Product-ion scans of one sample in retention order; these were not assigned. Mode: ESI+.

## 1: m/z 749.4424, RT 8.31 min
mz:105.068 ab:16
mz:107.044 ab:20
mz:121.107 ab:20
mz:139.046 ab:20
mz:142.934 ab:35
mz:173.147 ab:17
mz:175.156 ab:19
mz:183.171 ab:17
mz:229.144 ab:16
mz:243.189 ab:20
mz:266.157 ab:20
mz:287.148 ab:17
mz:442.209 ab:17
mz:496.329 ab:17
mz:545.366 ab:17
mz:629.455 ab:100
mz:630.456 ab:46
mz:631.461 ab:22
mz:645.446 ab:26
mz:647.459 ab:23
mz:648.477 ab:37
mz:743.548 ab:20

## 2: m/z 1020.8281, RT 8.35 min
mz:115.111 ab:56
mz:119.081 ab:65
mz:129.077 ab:71
mz:157.084 ab:68
mz:173.166 ab:68
mz:199.039 ab:59
mz:201.106 ab:56
mz:231.192 ab:59
mz:232.209 ab:59
mz:258.151 ab:71
mz:286.158 ab:59
mz:290.239 ab:82
mz:395.186 ab:62
mz:399.176 ab:62
mz:579.364 ab:59
mz:913.496 ab:59
mz:983.733 ab:82
mz:1017.518 ab:91
mz:1017.711 ab:88
mz:1018.054 ab:76
mz:1018.740 ab:100
mz:1019.031 ab:94

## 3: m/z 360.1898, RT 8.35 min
mz:105.033 ab:35
mz:106.038 ab:7
mz:163.021 ab:3
mz:163.076 ab:100
mz:164.080 ab:22
mz:165.081 ab:3
mz:221.110 ab:3
mz:323.187 ab:3

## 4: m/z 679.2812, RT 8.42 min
mz:99.079 ab:5
mz:105.032 ab:4
mz:156.099 ab:6
mz:177.095 ab:5
mz:193.986 ab:5
mz:213.109 ab:4
mz:243.093 ab:5
mz:277.109 ab:4
mz:283.266 ab:5
mz:285.943 ab:4
mz:335.225 ab:4
mz:337.102 ab:53
mz:338.102 ab:15
mz:365.135 ab:100
mz:366.139 ab:29
mz:367.138 ab:11
mz:391.207 ab:5
mz:595.275 ab:4
mz:615.474 ab:4
mz:624.440 ab:4
mz:641.470 ab:4
mz:677.458 ab:4

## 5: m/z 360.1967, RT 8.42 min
mz:105.032 ab:28
mz:163.075 ab:100
mz:164.079 ab:11
mz:165.080 ab:5

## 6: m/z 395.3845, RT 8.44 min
mz:105.071 ab:33
mz:107.086 ab:32
mz:109.102 ab:41
mz:117.072 ab:34
mz:119.085 ab:38
mz:123.115 ab:33
mz:125.131 ab:31
mz:133.101 ab:63
mz:145.100 ab:100
mz:146.105 ab:45
mz:147.115 ab:39
mz:159.114 ab:73
mz:187.151 ab:34
mz:199.148 ab:38
mz:201.164 ab:41
mz:203.174 ab:45
mz:241.196 ab:91
mz:255.212 ab:58
mz:275.270 ab:59
mz:287.273 ab:35
mz:299.289 ab:31
mz:377.336 ab:45

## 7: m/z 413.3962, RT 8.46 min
mz:117.072 ab:15
mz:145.100 ab:13
mz:147.114 ab:27
mz:159.115 ab:36
mz:165.169 ab:14
mz:173.134 ab:12
mz:177.128 ab:19
mz:201.167 ab:15
mz:213.163 ab:12
mz:214.165 ab:13
mz:221.224 ab:14
mz:233.227 ab:14
mz:235.244 ab:13
mz:241.193 ab:12
mz:247.239 ab:12
mz:255.209 ab:12
mz:273.218 ab:12
mz:353.316 ab:17
mz:395.366 ab:100
mz:396.368 ab:40
mz:397.382 ab:14
mz:411.362 ab:56

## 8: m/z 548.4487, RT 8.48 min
mz:117.090 ab:14
mz:173.151 ab:18
mz:214.155 ab:12
mz:231.196 ab:11
mz:269.713 ab:19
mz:269.754 ab:14
mz:270.227 ab:11
mz:277.209 ab:15
mz:293.172 ab:13
mz:294.182 ab:13
mz:295.231 ab:16
mz:356.783 ab:13
mz:463.360 ab:14
mz:503.362 ab:12
mz:531.909 ab:13
mz:533.465 ab:13
mz:539.911 ab:100
mz:540.417 ab:99
mz:540.910 ab:24
mz:542.388 ab:38
mz:542.896 ab:18
mz:543.397 ab:27

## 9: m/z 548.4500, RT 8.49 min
mz:101.098 ab:6
mz:115.111 ab:10
mz:117.092 ab:10
mz:173.154 ab:17
mz:214.156 ab:7
mz:217.167 ab:7
mz:231.194 ab:14
mz:233.174 ab:9
mz:241.192 ab:7
mz:269.718 ab:14
mz:272.195 ab:10
mz:295.228 ab:7
mz:298.740 ab:19
mz:357.770 ab:8
mz:405.315 ab:7
mz:539.911 ab:100
mz:540.413 ab:55
mz:540.911 ab:15
mz:541.420 ab:8
mz:542.388 ab:27
mz:542.891 ab:10
mz:543.388 ab:8

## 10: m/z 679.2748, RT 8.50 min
mz:107.970 ab:5
mz:109.101 ab:4
mz:111.079 ab:5
mz:125.094 ab:4
mz:146.913 ab:5
mz:245.247 ab:4
mz:275.196 ab:5
mz:335.182 ab:5
mz:337.012 ab:4
mz:337.103 ab:56
mz:338.105 ab:14
mz:338.206 ab:5
mz:359.763 ab:6
mz:365.136 ab:100
mz:365.435 ab:4
mz:366.139 ab:20
mz:367.144 ab:6
mz:592.460 ab:5
mz:662.646 ab:5
mz:675.491 ab:5
mz:676.494 ab:5
mz:677.484 ab:4

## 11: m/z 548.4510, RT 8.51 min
mz:115.110 ab:10
mz:117.089 ab:21
mz:173.154 ab:40
mz:175.135 ab:9
mz:214.159 ab:10
mz:231.198 ab:12
mz:251.189 ab:15
mz:269.720 ab:10
mz:289.239 ab:12
mz:298.746 ab:12
mz:301.215 ab:11
mz:328.265 ab:15
mz:331.222 ab:11
mz:356.790 ab:11
mz:539.912 ab:100
mz:540.412 ab:62
mz:540.915 ab:25
mz:541.429 ab:14
mz:542.388 ab:48
mz:542.890 ab:15
mz:543.385 ab:9
mz:543.896 ab:9

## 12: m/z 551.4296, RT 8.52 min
mz:115.111 ab:41
mz:173.152 ab:97
mz:214.151 ab:20
mz:231.084 ab:18
mz:231.196 ab:33
mz:243.177 ab:25
mz:269.716 ab:30
mz:270.718 ab:24
mz:295.224 ab:19
mz:298.739 ab:20
mz:405.315 ab:19
mz:488.335 ab:16
mz:539.911 ab:85
mz:540.413 ab:64
mz:540.920 ab:64
mz:541.412 ab:16
mz:542.390 ab:100
mz:542.888 ab:45
mz:543.398 ab:35
mz:548.429 ab:34
mz:548.924 ab:96
mz:549.425 ab:89

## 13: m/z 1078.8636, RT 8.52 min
mz:115.110 ab:34
mz:143.094 ab:57
mz:173.151 ab:68
mz:231.196 ab:100
mz:233.171 ab:48
mz:270.084 ab:45
mz:291.215 ab:50
mz:337.103 ab:48
mz:449.320 ab:43
mz:463.375 ab:50
mz:519.346 ab:45
mz:615.983 ab:45
mz:637.486 ab:43
mz:1074.701 ab:43

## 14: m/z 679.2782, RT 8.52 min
mz:103.058 ab:4
mz:119.089 ab:4
mz:155.055 ab:3
mz:184.887 ab:3
mz:314.041 ab:4
mz:323.237 ab:3
mz:333.960 ab:3
mz:337.107 ab:50
mz:338.105 ab:7
mz:339.105 ab:4
mz:364.113 ab:4
mz:365.135 ab:100
mz:366.138 ab:34
mz:372.232 ab:4
mz:383.358 ab:4
mz:421.353 ab:4
mz:437.359 ab:3
mz:563.111 ab:4
mz:607.313 ab:4
mz:644.231 ab:4
mz:658.419 ab:4
mz:667.537 ab:4

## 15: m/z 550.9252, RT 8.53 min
mz:115.112 ab:26
mz:117.089 ab:14
mz:173.153 ab:49
mz:174.155 ab:19
mz:175.130 ab:12
mz:231.195 ab:26
mz:233.172 ab:16
mz:269.719 ab:20
mz:289.232 ab:10
mz:298.736 ab:17
mz:328.262 ab:11
mz:347.280 ab:18
mz:539.912 ab:61
mz:540.409 ab:28
mz:540.914 ab:25
mz:541.415 ab:10
mz:542.385 ab:37
mz:542.887 ab:25
mz:543.400 ab:10
mz:548.425 ab:88
mz:548.486 ab:11
mz:548.928 ab:100

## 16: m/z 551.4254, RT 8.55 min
mz:115.112 ab:27
mz:117.091 ab:19
mz:173.152 ab:32
mz:214.158 ab:36
mz:244.180 ab:17
mz:300.284 ab:28
mz:330.235 ab:31
mz:367.265 ab:19
mz:463.345 ab:25
mz:512.310 ab:17
mz:526.320 ab:19
mz:539.914 ab:100
mz:540.415 ab:71
mz:540.913 ab:23
mz:541.417 ab:26
mz:542.391 ab:72
mz:542.901 ab:54
mz:542.945 ab:21
mz:543.394 ab:27
mz:548.425 ab:63
mz:548.932 ab:71
mz:549.437 ab:45

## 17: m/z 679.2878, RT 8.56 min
mz:107.968 ab:4
mz:156.072 ab:4
mz:181.127 ab:4
mz:213.167 ab:4
mz:233.168 ab:5
mz:243.094 ab:5
mz:248.261 ab:5
mz:255.122 ab:5
mz:315.131 ab:5
mz:321.687 ab:5
mz:337.104 ab:50
mz:338.104 ab:24
mz:365.136 ab:100
mz:366.139 ab:16
mz:367.143 ab:3
mz:442.326 ab:3
mz:598.491 ab:4
mz:599.469 ab:4
mz:601.262 ab:4
mz:639.474 ab:4
mz:676.460 ab:4
mz:677.476 ab:5

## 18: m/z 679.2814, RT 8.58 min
mz:119.081 ab:4
mz:129.102 ab:6
mz:141.107 ab:4
mz:142.996 ab:5
mz:183.099 ab:5
mz:184.895 ab:5
mz:255.271 ab:6
mz:261.111 ab:5
mz:299.750 ab:6
mz:337.001 ab:5
mz:337.104 ab:59
mz:338.108 ab:16
mz:339.118 ab:5
mz:365.136 ab:100
mz:366.142 ab:22
mz:376.722 ab:5
mz:396.377 ab:6
mz:540.446 ab:5
mz:581.467 ab:6
mz:650.956 ab:5
mz:663.455 ab:5
mz:676.610 ab:5

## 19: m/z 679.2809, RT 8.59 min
mz:107.967 ab:5
mz:132.000 ab:5
mz:147.079 ab:6
mz:173.133 ab:5
mz:195.145 ab:6
mz:217.072 ab:5
mz:246.840 ab:5
mz:251.164 ab:6
mz:270.221 ab:7
mz:329.310 ab:5
mz:337.106 ab:61
mz:338.104 ab:13
mz:339.105 ab:5
mz:365.136 ab:100
mz:366.140 ab:20
mz:367.144 ab:7
mz:373.203 ab:5
mz:381.216 ab:5
mz:442.790 ab:5
mz:451.696 ab:5
mz:597.463 ab:5
mz:677.631 ab:5

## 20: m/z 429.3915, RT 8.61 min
mz:91.052 ab:34
mz:95.088 ab:43
mz:119.085 ab:59
mz:129.063 ab:36
mz:132.094 ab:33
mz:147.116 ab:47
mz:159.115 ab:43
mz:161.100 ab:34
mz:167.093 ab:40
mz:173.096 ab:37
mz:176.120 ab:51
mz:185.103 ab:34
mz:187.146 ab:61
mz:231.105 ab:34
mz:237.165 ab:64
mz:343.227 ab:39
mz:393.346 ab:56
mz:411.364 ab:100
mz:412.368 ab:51
mz:414.378 ab:34
mz:427.296 ab:41
mz:427.378 ab:36

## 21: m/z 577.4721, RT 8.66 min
mz:115.113 ab:16
mz:117.091 ab:30
mz:173.154 ab:37
mz:191.180 ab:14
mz:195.137 ab:14
mz:232.200 ab:17
mz:241.197 ab:12
mz:243.177 ab:14
mz:301.225 ab:24
mz:327.757 ab:19
mz:337.103 ab:30
mz:338.102 ab:19
mz:356.775 ab:13
mz:365.130 ab:13
mz:405.326 ab:21
mz:567.054 ab:13
mz:568.015 ab:13
mz:568.933 ab:88
mz:569.438 ab:100
mz:569.943 ab:21
mz:571.418 ab:28
mz:571.917 ab:18

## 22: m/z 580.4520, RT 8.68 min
mz:115.077 ab:17
mz:115.109 ab:21
mz:173.154 ab:45
mz:175.130 ab:13
mz:214.152 ab:11
mz:231.194 ab:15
mz:233.170 ab:24
mz:269.719 ab:17
mz:272.206 ab:11
mz:429.288 ab:12
mz:502.889 ab:12
mz:560.506 ab:17
mz:563.418 ab:11
mz:568.933 ab:56
mz:569.436 ab:67
mz:569.944 ab:17
mz:571.410 ab:29
mz:571.915 ab:16
mz:572.421 ab:17
mz:577.448 ab:81
mz:577.948 ab:100
mz:578.453 ab:43

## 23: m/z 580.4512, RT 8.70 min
mz:115.110 ab:27
mz:117.093 ab:16
mz:173.154 ab:28
mz:185.129 ab:11
mz:231.194 ab:33
mz:233.177 ab:27
mz:250.199 ab:11
mz:272.197 ab:25
mz:298.731 ab:14
mz:422.355 ab:13
mz:536.568 ab:13
mz:568.931 ab:80
mz:569.438 ab:74
mz:569.939 ab:20
mz:571.402 ab:50
mz:571.914 ab:18
mz:577.448 ab:78
mz:577.944 ab:100
mz:578.448 ab:62

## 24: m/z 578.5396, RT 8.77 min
mz:115.111 ab:11
mz:117.091 ab:14
mz:131.085 ab:12
mz:173.156 ab:24
mz:174.156 ab:18
mz:175.128 ab:12
mz:185.134 ab:12
mz:214.156 ab:12
mz:233.170 ab:13
mz:243.209 ab:16
mz:260.238 ab:25
mz:261.223 ab:14
mz:269.717 ab:10
mz:272.195 ab:16
mz:300.286 ab:13
mz:347.278 ab:11
mz:396.346 ab:20
mz:542.489 ab:12
mz:560.503 ab:100
mz:561.509 ab:36
mz:562.508 ab:14
mz:568.947 ab:12

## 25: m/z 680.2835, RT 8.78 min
mz:197.142 ab:3
mz:222.128 ab:4
mz:233.189 ab:3
mz:287.155 ab:3
mz:310.233 ab:4
mz:337.104 ab:57
mz:338.109 ab:12
mz:365.136 ab:100
mz:366.139 ab:32
mz:367.141 ab:6
mz:384.133 ab:3
mz:571.917 ab:3
mz:663.450 ab:4

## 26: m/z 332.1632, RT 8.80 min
mz:105.034 ab:26
mz:106.040 ab:7
mz:149.059 ab:100
mz:150.064 ab:15
mz:210.127 ab:6
mz:249.148 ab:6
mz:295.210 ab:6

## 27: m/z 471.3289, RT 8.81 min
mz:119.003 ab:25
mz:125.060 ab:25
mz:135.119 ab:25
mz:143.071 ab:100
mz:161.085 ab:24
mz:163.074 ab:23
mz:187.919 ab:28
mz:223.119 ab:29
mz:283.259 ab:30
mz:295.965 ab:23
mz:301.052 ab:24
mz:301.215 ab:23
mz:315.171 ab:25
mz:337.102 ab:17
mz:344.270 ab:31
mz:365.132 ab:25
mz:386.936 ab:25
mz:406.010 ab:24
mz:437.354 ab:30
mz:455.374 ab:28
mz:469.347 ab:22
mz:469.395 ab:19

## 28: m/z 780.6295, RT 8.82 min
mz:115.112 ab:3
mz:137.107 ab:4
mz:141.112 ab:4
mz:173.151 ab:3
mz:201.168 ab:3
mz:233.918 ab:3
mz:241.197 ab:3
mz:261.217 ab:3
mz:337.104 ab:25
mz:365.137 ab:100
mz:366.138 ab:25
mz:465.363 ab:7
mz:470.344 ab:4
mz:471.307 ab:6
mz:471.759 ab:3
mz:472.315 ab:6
mz:488.098 ab:4
mz:546.392 ab:4
mz:737.515 ab:3
mz:775.023 ab:3
mz:777.411 ab:3
mz:777.586 ab:5

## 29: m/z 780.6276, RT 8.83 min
mz:117.091 ab:8
mz:173.153 ab:7
mz:175.142 ab:5
mz:179.144 ab:4
mz:212.181 ab:6
mz:232.209 ab:5
mz:285.909 ab:5
mz:337.103 ab:11
mz:365.134 ab:100
mz:366.140 ab:24
mz:367.134 ab:4
mz:367.164 ab:6
mz:371.254 ab:4
mz:464.129 ab:5
mz:465.370 ab:7
mz:470.331 ab:6
mz:471.306 ab:10
mz:546.392 ab:5
mz:618.497 ab:6
mz:751.098 ab:5
mz:762.520 ab:5
mz:772.076 ab:5

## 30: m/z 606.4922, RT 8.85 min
mz:115.113 ab:33
mz:211.053 ab:32
mz:214.153 ab:33
mz:223.131 ab:36
mz:262.218 ab:38
mz:269.711 ab:43
mz:298.732 ab:32
mz:327.757 ab:35
mz:365.135 ab:94
mz:366.136 ab:57
mz:383.218 ab:36
mz:423.367 ab:42
mz:437.888 ab:42
mz:480.088 ab:35
mz:531.405 ab:39
mz:597.945 ab:100
mz:598.466 ab:59
mz:598.952 ab:52
mz:600.431 ab:62
mz:600.926 ab:35
mz:603.194 ab:41
mz:603.478 ab:33

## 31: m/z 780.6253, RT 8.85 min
mz:99.081 ab:5
mz:115.081 ab:6
mz:115.112 ab:6
mz:117.089 ab:10
mz:175.132 ab:10
mz:193.152 ab:6
mz:214.158 ab:6
mz:222.164 ab:5
mz:233.176 ab:5
mz:243.106 ab:10
mz:243.934 ab:5
mz:291.221 ab:6
mz:350.266 ab:5
mz:352.932 ab:5
mz:364.918 ab:5
mz:365.135 ab:100
mz:366.136 ab:38
mz:441.307 ab:5
mz:609.422 ab:6
mz:777.557 ab:7
mz:778.409 ab:5
mz:778.542 ab:7

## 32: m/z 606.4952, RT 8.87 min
mz:173.154 ab:33
mz:231.199 ab:18
mz:232.193 ab:11
mz:233.175 ab:28
mz:241.194 ab:11
mz:243.180 ab:16
mz:245.228 ab:11
mz:259.213 ab:11
mz:261.131 ab:11
mz:267.154 ab:17
mz:270.218 ab:12
mz:307.779 ab:11
mz:365.139 ab:26
mz:366.143 ab:14
mz:423.364 ab:17
mz:475.867 ab:11
mz:502.881 ab:16
mz:597.956 ab:100
mz:598.457 ab:64
mz:598.963 ab:39
mz:600.429 ab:19
mz:601.435 ab:17

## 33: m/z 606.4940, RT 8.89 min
mz:115.112 ab:25
mz:117.092 ab:37
mz:173.154 ab:31
mz:175.132 ab:9
mz:177.148 ab:10
mz:231.197 ab:16
mz:233.173 ab:11
mz:269.716 ab:11
mz:272.198 ab:12
mz:289.239 ab:12
mz:298.736 ab:22
mz:327.760 ab:13
mz:357.293 ab:9
mz:365.140 ab:13
mz:366.140 ab:14
mz:597.957 ab:100
mz:598.452 ab:36
mz:598.955 ab:31
mz:599.452 ab:9
mz:600.434 ab:16
mz:600.935 ab:32
mz:601.432 ab:14

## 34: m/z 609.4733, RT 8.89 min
mz:115.112 ab:8
mz:117.090 ab:16
mz:173.152 ab:33
mz:231.196 ab:11
mz:241.194 ab:9
mz:243.175 ab:11
mz:298.738 ab:11
mz:337.098 ab:8
mz:356.780 ab:8
mz:423.361 ab:17
mz:424.362 ab:17
mz:577.487 ab:9
mz:597.951 ab:50
mz:598.453 ab:29
mz:598.955 ab:19
mz:600.435 ab:21
mz:600.935 ab:17
mz:601.433 ab:8
mz:606.468 ab:100
mz:606.971 ab:99
mz:607.470 ab:54
mz:607.973 ab:15

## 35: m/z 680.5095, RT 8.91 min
mz:251.052 ab:4
mz:261.104 ab:7
mz:270.221 ab:4
mz:323.262 ab:4
mz:327.073 ab:15
mz:328.085 ab:9
mz:337.105 ab:61
mz:338.110 ab:16
mz:365.135 ab:100
mz:366.139 ab:27
mz:367.144 ab:6
mz:383.139 ab:10
mz:384.144 ab:11
mz:439.203 ab:27
mz:440.202 ab:5
mz:495.265 ab:10
mz:496.269 ab:9
mz:607.391 ab:4
mz:663.455 ab:28
mz:663.629 ab:5
mz:664.459 ab:16
mz:665.464 ab:7

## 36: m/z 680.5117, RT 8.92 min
mz:251.045 ab:7
mz:327.080 ab:16
mz:337.105 ab:51
mz:338.107 ab:11
mz:365.136 ab:100
mz:366.138 ab:17
mz:367.143 ab:6
mz:383.141 ab:24
mz:384.141 ab:6
mz:397.414 ab:3
mz:439.205 ab:16
mz:440.207 ab:9
mz:495.266 ab:6
mz:496.269 ab:4
mz:551.321 ab:4
mz:607.391 ab:9
mz:657.991 ab:3
mz:663.456 ab:24
mz:664.455 ab:19
mz:666.482 ab:3

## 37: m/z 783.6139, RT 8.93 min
mz:99.043 ab:5
mz:105.072 ab:6
mz:115.111 ab:9
mz:133.106 ab:6
mz:173.152 ab:8
mz:175.136 ab:6
mz:231.191 ab:7
mz:341.079 ab:5
mz:365.136 ab:100
mz:366.140 ab:25
mz:369.276 ab:6
mz:371.239 ab:6
mz:543.394 ab:5
mz:772.094 ab:10
mz:772.567 ab:5
mz:773.581 ab:8
mz:780.592 ab:34
mz:780.779 ab:6
mz:781.094 ab:49
mz:781.391 ab:5
mz:781.593 ab:19
mz:782.112 ab:8

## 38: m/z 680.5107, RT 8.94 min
mz:251.039 ab:4
mz:270.724 ab:4
mz:307.105 ab:3
mz:316.233 ab:3
mz:327.077 ab:11
mz:337.107 ab:44
mz:338.108 ab:11
mz:339.102 ab:4
mz:365.135 ab:100
mz:366.138 ab:30
mz:367.140 ab:4
mz:383.138 ab:30
mz:384.141 ab:8
mz:439.202 ab:21
mz:440.201 ab:5
mz:495.266 ab:12
mz:496.260 ab:5
mz:663.453 ab:56
mz:664.452 ab:24
mz:665.461 ab:9
mz:677.477 ab:4
mz:678.690 ab:3

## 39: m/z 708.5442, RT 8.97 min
mz:149.097 ab:3
mz:327.078 ab:5
mz:365.136 ab:100
mz:366.138 ab:41
mz:367.142 ab:6
mz:383.139 ab:4
mz:383.146 ab:5
mz:384.143 ab:4
mz:439.204 ab:11
mz:440.214 ab:6
mz:495.267 ab:7
mz:499.310 ab:3
mz:608.381 ab:4
mz:650.595 ab:3
mz:663.458 ab:9
mz:664.450 ab:4
mz:665.442 ab:4
mz:673.432 ab:3
mz:705.978 ab:3
mz:706.614 ab:3

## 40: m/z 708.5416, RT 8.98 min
mz:111.047 ab:4
mz:121.028 ab:4
mz:201.166 ab:4
mz:283.263 ab:4
mz:327.073 ab:8
mz:337.098 ab:5
mz:365.137 ab:100
mz:366.140 ab:27
mz:367.143 ab:7
mz:376.930 ab:4
mz:383.143 ab:8
mz:384.145 ab:5
mz:385.155 ab:4
mz:439.203 ab:19
mz:495.263 ab:5
mz:496.273 ab:7
mz:583.271 ab:4
mz:627.490 ab:3
mz:663.455 ab:12
mz:664.463 ab:6
mz:666.469 ab:4
mz:706.477 ab:3

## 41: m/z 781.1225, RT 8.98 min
mz:115.116 ab:28
mz:116.080 ab:23
mz:117.095 ab:14
mz:173.151 ab:36
mz:174.154 ab:14
mz:231.201 ab:21
mz:233.175 ab:14
mz:259.200 ab:16
mz:262.189 ab:14
mz:291.209 ab:18
mz:327.750 ab:14
mz:347.284 ab:14
mz:356.778 ab:14
mz:365.134 ab:100
mz:366.136 ab:32
mz:368.276 ab:16
mz:485.308 ab:18
mz:503.384 ab:14
mz:777.932 ab:20
mz:778.198 ab:18
mz:778.551 ab:17
mz:778.694 ab:21

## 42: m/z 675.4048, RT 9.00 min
mz:142.937 ab:6
mz:217.137 ab:6
mz:281.245 ab:7
mz:283.280 ab:7
mz:288.190 ab:6
mz:301.277 ab:6
mz:317.156 ab:6
mz:327.083 ab:7
mz:337.104 ab:47
mz:339.114 ab:6
mz:363.188 ab:6
mz:365.137 ab:100
mz:366.141 ab:9
mz:367.326 ab:7
mz:383.140 ab:8
mz:396.254 ab:8
mz:524.839 ab:8
mz:555.416 ab:9
mz:556.441 ab:10
mz:663.452 ab:14
mz:672.495 ab:9
mz:673.506 ab:10

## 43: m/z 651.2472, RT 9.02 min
mz:105.070 ab:5
mz:177.132 ab:5
mz:195.095 ab:5
mz:215.117 ab:5
mz:255.210 ab:5
mz:310.166 ab:5
mz:325.170 ab:5
mz:337.103 ab:100
mz:337.161 ab:5
mz:338.110 ab:21
mz:339.110 ab:6
mz:383.140 ab:7
mz:407.352 ab:5
mz:413.836 ab:5
mz:479.377 ab:5
mz:481.893 ab:5
mz:568.485 ab:13
mz:569.477 ab:8
mz:573.432 ab:13
mz:645.438 ab:6
mz:647.490 ab:6
mz:648.580 ab:5

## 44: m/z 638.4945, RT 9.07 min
mz:106.946 ab:9
mz:115.110 ab:16
mz:117.089 ab:12
mz:173.156 ab:21
mz:174.162 ab:12
mz:233.171 ab:10
mz:262.208 ab:9
mz:289.239 ab:16
mz:365.140 ab:9
mz:414.836 ab:9
mz:503.348 ab:11
mz:563.380 ab:11
mz:593.907 ab:9
mz:626.968 ab:47
mz:627.479 ab:29
mz:629.472 ab:10
mz:629.967 ab:11
mz:635.488 ab:99
mz:635.989 ab:100
mz:636.111 ab:9
mz:636.490 ab:81
mz:636.987 ab:17

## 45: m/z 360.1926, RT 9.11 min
mz:105.034 ab:40
mz:106.036 ab:6
mz:163.075 ab:100
mz:164.079 ab:13
mz:165.078 ab:3

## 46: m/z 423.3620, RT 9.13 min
mz:123.113 ab:17
mz:129.991 ab:15
mz:143.101 ab:14
mz:149.021 ab:12
mz:158.053 ab:15
mz:158.934 ab:21
mz:171.140 ab:18
mz:172.132 ab:14
mz:199.171 ab:15
mz:236.929 ab:15
mz:251.044 ab:14
mz:255.226 ab:18
mz:269.865 ab:25
mz:270.972 ab:12
mz:316.197 ab:18
mz:337.102 ab:100
mz:338.107 ab:24
mz:355.086 ab:16
mz:377.325 ab:23
mz:383.700 ab:15

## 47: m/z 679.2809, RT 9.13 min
mz:337.104 ab:52
mz:338.109 ab:12
mz:364.997 ab:3
mz:365.136 ab:100
mz:366.138 ab:29
mz:367.144 ab:6
mz:384.152 ab:4
mz:663.454 ab:5
mz:676.487 ab:3
mz:677.481 ab:3

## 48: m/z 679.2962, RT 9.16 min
mz:337.103 ab:47
mz:338.109 ab:11
mz:339.114 ab:3
mz:365.136 ab:100
mz:366.138 ab:19
mz:367.147 ab:4
mz:663.454 ab:3
mz:677.517 ab:4

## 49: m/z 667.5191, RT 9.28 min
mz:100.092 ab:7
mz:107.968 ab:6
mz:115.112 ab:9
mz:117.090 ab:11
mz:173.156 ab:18
mz:231.191 ab:10
mz:233.172 ab:8
mz:233.197 ab:7
mz:269.718 ab:7
mz:301.224 ab:10
mz:312.260 ab:6
mz:372.247 ab:7
mz:656.005 ab:10
mz:656.084 ab:6
mz:656.503 ab:8
mz:657.004 ab:8
mz:659.128 ab:6
mz:664.507 ab:100
mz:665.008 ab:74
mz:665.425 ab:7
mz:665.511 ab:52
mz:666.014 ab:22

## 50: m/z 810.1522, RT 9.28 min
mz:117.090 ab:34
mz:173.153 ab:64
mz:174.157 ab:38
mz:209.010 ab:34
mz:233.172 ab:59
mz:249.120 ab:45
mz:250.096 ab:34
mz:251.179 ab:36
mz:283.264 ab:64
mz:291.219 ab:47
mz:299.147 ab:36
mz:365.136 ab:100
mz:366.140 ab:50
mz:386.099 ab:40
mz:499.340 ab:67
mz:552.418 ab:38
mz:645.417 ab:38
mz:669.449 ab:38
mz:705.804 ab:36
mz:744.621 ab:38
mz:753.623 ab:36
mz:807.435 ab:67

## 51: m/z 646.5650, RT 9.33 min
mz:109.101 ab:20
mz:115.116 ab:39
mz:135.114 ab:17
mz:141.110 ab:21
mz:164.923 ab:20
mz:166.918 ab:18
mz:203.170 ab:19
mz:255.185 ab:19
mz:269.183 ab:18
mz:291.161 ab:18
mz:291.223 ab:19
mz:327.764 ab:19
mz:337.107 ab:100
mz:338.111 ab:24
mz:339.740 ab:17
mz:348.779 ab:21
mz:365.143 ab:17
mz:559.804 ab:21
mz:565.501 ab:20
mz:605.454 ab:18
mz:644.491 ab:23
mz:644.973 ab:18

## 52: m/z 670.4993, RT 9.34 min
mz:117.093 ab:5
mz:211.172 ab:3
mz:231.203 ab:4
mz:243.177 ab:3
mz:301.223 ab:3
mz:330.253 ab:4
mz:365.139 ab:3
mz:371.246 ab:4
mz:427.305 ab:4
mz:430.282 ab:4
mz:658.476 ab:6
mz:658.965 ab:6
mz:659.476 ab:9
mz:666.986 ab:75
mz:667.330 ab:5
mz:667.488 ab:100
mz:667.988 ab:38
mz:668.489 ab:20
mz:668.999 ab:6

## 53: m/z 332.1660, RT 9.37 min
mz:105.034 ab:19
mz:106.037 ab:4
mz:124.077 ab:4
mz:129.986 ab:3
mz:149.059 ab:100
mz:149.975 ab:4
mz:150.063 ab:16
mz:253.178 ab:4

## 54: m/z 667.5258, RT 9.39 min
mz:115.111 ab:32
mz:117.092 ab:21
mz:173.155 ab:100
mz:174.156 ab:14
mz:175.131 ab:17
mz:185.135 ab:33
mz:214.153 ab:38
mz:231.196 ab:35
mz:232.198 ab:13
mz:233.172 ab:28
mz:241.202 ab:20
mz:243.175 ab:35
mz:272.195 ab:30
mz:289.238 ab:19
mz:298.741 ab:13
mz:301.720 ab:12
mz:347.276 ab:23
mz:655.996 ab:12
mz:656.494 ab:12
mz:664.506 ab:34
mz:665.015 ab:15
mz:665.508 ab:25

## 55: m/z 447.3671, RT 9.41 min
mz:107.965 ab:10
mz:121.026 ab:6
mz:141.117 ab:6
mz:141.164 ab:13
mz:147.033 ab:8
mz:149.022 ab:100
mz:149.060 ab:6
mz:150.027 ab:13
mz:152.027 ab:6
mz:167.033 ab:32
mz:168.031 ab:8
mz:183.088 ab:6
mz:195.131 ab:8
mz:307.192 ab:6
mz:308.201 ab:8
mz:362.945 ab:7
mz:365.133 ab:31
mz:365.267 ab:6
mz:366.148 ab:7
mz:433.202 ab:10
mz:445.258 ab:6
mz:445.346 ab:10

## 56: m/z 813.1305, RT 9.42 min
mz:115.111 ab:15
mz:117.093 ab:10
mz:133.090 ab:9
mz:173.152 ab:19
mz:175.128 ab:16
mz:185.138 ab:8
mz:231.194 ab:9
mz:233.107 ab:8
mz:233.175 ab:10
mz:281.936 ab:8
mz:337.107 ab:13
mz:365.136 ab:100
mz:366.140 ab:40
mz:368.146 ab:8
mz:427.297 ab:8
mz:599.479 ab:8
mz:751.382 ab:9
mz:809.615 ab:43
mz:810.115 ab:74
mz:810.622 ab:68
mz:811.116 ab:55
mz:811.621 ab:20

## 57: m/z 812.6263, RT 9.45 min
mz:78.934 ab:8
mz:115.111 ab:13
mz:117.093 ab:15
mz:173.154 ab:20
mz:174.154 ab:16
mz:176.132 ab:8
mz:205.153 ab:7
mz:234.171 ab:8
mz:269.721 ab:7
mz:289.234 ab:11
mz:349.256 ab:9
mz:537.496 ab:8
mz:603.453 ab:7
mz:658.383 ab:7
mz:662.333 ab:7
mz:771.772 ab:8
mz:801.590 ab:7
mz:808.691 ab:12
mz:809.612 ab:68
mz:810.113 ab:59
mz:810.615 ab:100
mz:811.121 ab:19

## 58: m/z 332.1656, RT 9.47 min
mz:101.058 ab:4
mz:105.034 ab:20
mz:106.040 ab:7
mz:126.067 ab:4
mz:149.060 ab:100
mz:150.064 ab:11
mz:188.997 ab:4
mz:279.188 ab:4
mz:295.190 ab:3

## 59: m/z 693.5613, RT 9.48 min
mz:115.111 ab:100
mz:123.942 ab:38
mz:164.948 ab:43
mz:171.012 ab:40
mz:173.130 ab:35
mz:173.153 ab:46
mz:175.131 ab:40
mz:303.126 ab:34
mz:353.073 ab:59
mz:381.109 ab:46
mz:381.262 ab:41
mz:382.086 ab:34
mz:418.305 ab:35
mz:496.280 ab:34
mz:628.556 ab:34
mz:685.017 ab:60
mz:685.517 ab:90
mz:686.010 ab:50
mz:686.550 ab:60
mz:690.522 ab:47

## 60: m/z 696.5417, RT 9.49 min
mz:107.048 ab:6
mz:115.110 ab:10
mz:117.091 ab:11
mz:173.155 ab:9
mz:179.149 ab:7
mz:183.209 ab:10
mz:231.193 ab:10
mz:289.244 ab:8
mz:327.789 ab:8
mz:338.102 ab:7
mz:353.073 ab:9
mz:359.951 ab:7
mz:381.107 ab:8
mz:685.018 ab:13
mz:685.526 ab:17
mz:686.019 ab:15
mz:687.975 ab:12
mz:690.014 ab:7
mz:693.528 ab:100
mz:694.032 ab:90
mz:694.532 ab:42
mz:695.029 ab:25

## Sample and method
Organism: Homo sapiens
Acquired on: maXis
Material: skin swab
Title: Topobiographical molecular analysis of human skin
